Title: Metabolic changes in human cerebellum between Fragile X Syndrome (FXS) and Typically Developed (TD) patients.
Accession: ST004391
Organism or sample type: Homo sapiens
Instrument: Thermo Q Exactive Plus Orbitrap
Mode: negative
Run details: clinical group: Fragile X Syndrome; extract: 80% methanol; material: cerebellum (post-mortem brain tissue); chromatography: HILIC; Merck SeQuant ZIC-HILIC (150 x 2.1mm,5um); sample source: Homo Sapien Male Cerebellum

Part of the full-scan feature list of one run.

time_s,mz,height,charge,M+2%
7,134.035,1.1e5,-,-
7,162.066,5.6e4,-,-
7,131.035,5.2e4,-,-
7,149.046,2.6e4,-,-
7,183.067,1.7e4,-,-
8,164.954,1.8e4,-,-
11,121.028,1.8e5,-,-
11,199.097,1.9e4,-,-
13,238.870,1.8e4,-,-
14,87.044,1.2e5,-,-
14,101.059,9.5e4,-,-
14,153.991,2.4e4,-,-
16,156.066,2.3e4,-,-
16,174.078,2.3e4,-,-
16,183.138,2.0e4,-,-
16,119.060,1.8e4,-,-
17,111.055,6.1e4,-,-
17,162.913,5.3e4,-,-
17,127.050,2.6e4,-,-
17,116.034,2.1e4,-,-
17,135.066,2.0e4,-,-
18,91.029,1.7e5,-,-
18,92.024,1.4e5,-,-
18,136.050,1.3e5,-,-
18,82.040,1.1e5,-,-
18,157.051,9.1e4,-,-
18,150.066,9.0e4,-,-
18,138.066,8.7e4,-,-
18,122.035,8.4e4,-,-
18,175.062,8.4e4,-,-
18,124.050,8.2e4,-,-
18,110.035,6.6e4,-,-
18,108.019,6.1e4,-,-
18,177.077,5.4e4,-,-
18,134.071,5.2e4,-,-
18,149.046,4.7e4,-,-
18,93.008,4.5e4,-,-
18,108.055,3.5e4,-,-
18,146.071,3.4e4,-,-
18,161.082,3.4e4,-,-
